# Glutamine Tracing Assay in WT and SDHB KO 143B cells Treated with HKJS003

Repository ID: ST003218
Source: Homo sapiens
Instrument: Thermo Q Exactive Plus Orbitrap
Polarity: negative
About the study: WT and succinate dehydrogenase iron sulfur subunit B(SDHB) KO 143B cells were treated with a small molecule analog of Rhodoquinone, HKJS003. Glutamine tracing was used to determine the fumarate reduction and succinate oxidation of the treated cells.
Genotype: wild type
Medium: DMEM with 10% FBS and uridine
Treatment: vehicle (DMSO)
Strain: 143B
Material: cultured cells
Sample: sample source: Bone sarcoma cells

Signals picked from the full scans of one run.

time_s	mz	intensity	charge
837	98.966	6.9e4	-
838	190.062	1.1e5	-
838	180.077	8.6e4	-
838	115.029	8.4e4	-
838	172.070	7.5e4	-
840	176.941	7.6e4	-
847	195.033	6.8e4	-
854	158.943	7.3e4	-
856	94.003	1.1e5	-
860	131.035	4.9e5	-
860	230.105	7.0e4	-
861	128.071	7.0e4	-
873	108.038	7.5e4	-
880	131.035	4.3e5	-
880	205.073	7.7e4	-
880	200.057	7.3e4	-
880	203.057	7.3e4	-
889	131.035	3.3e5	-
896	191.057	8.1e4	-
896	214.073	7.6e4	-
896	160.062	6.9e4	-
897	131.035	3.7e5	-
897	216.853	1.5e5	-
897	188.057	6.9e4	-
905	143.035	7.5e4	-
906	121.051	4.8e5	-
906	130.040	4.3e5	-
906	108.019	4.1e5	-
906	159.067	3.8e5	-
906	175.062	3.7e5	-
906	90.009	3.3e5	-
906	147.067	3.2e5	-
906	186.078	2.9e5	-
906	93.008	2.7e5	-
906	160.051	2.5e5	-
906	119.024	2.4e5	-
906	187.062	2.4e5	-
906	173.046	2.2e5	-
906	146.035	2.1e5	-
906	164.046	2.0e5	-
906	177.077	2.0e5	-
906	133.040	2.0e5	-
906	144.056	1.9e5	-
906	198.078	1.7e5	-
906	150.030	1.6e5	-
906	214.073	1.6e5	-
906	191.057	1.6e5	-
906	116.024	1.6e5	-
906	135.030	1.4e5	-
906	205.073	1.3e5	-
906	210.078	1.3e5	-
906	147.030	1.2e5	-
906	158.046	1.2e5	-
906	135.019	1.2e5	-
906	225.089	1.1e5	-
906	200.094	1.1e5	-
906	193.073	1.1e5	-
906	200.057	1.0e5	-
906	133.059	1.0e5	-
906	108.056	1.0e5	-
906	176.046	1.0e5	-
906	149.035	9.5e4	-
906	132.019	9.0e4	-
906	174.078	9.0e4	-
906	203.057	9.0e4	-
906	156.056	8.9e4	-
906	199.062	8.9e4	-
906	158.035	8.8e4	-
906	204.089	8.8e4	-
906	161.082	8.7e4	-
906	212.094	8.6e4	-
906	162.030	8.5e4	-
906	177.041	8.3e4	-
906	165.077	8.2e4	-
906	213.089	8.2e4	-
906	162.078	8.1e4	-
906	217.073	8.1e4	-
906	159.030	8.1e4	-
906	203.093	8.0e4	-
906	232.084	8.0e4	-
906	226.073	7.7e4	-
906	151.062	7.7e4	-
906	211.073	7.6e4	-
906	176.057	7.5e4	-
906	164.082	7.5e4	-
906	164.071	7.4e4	-
906	255.100	7.3e4	-
906	176.082	6.9e4	-
908	174.067	1.1e5	-
908	142.040	7.2e4	-
908	104.024	7.1e4	-
910	172.062	2.2e5	-
910	216.089	1.8e5	-
910	228.089	1.3e5	-
910	134.071	1.2e5	-
910	108.039	1.1e5	-
910	185.046	8.0e4	-
910	241.084	7.8e4	-
910	172.051	7.7e4	-
918	89.013	7.9e4	-
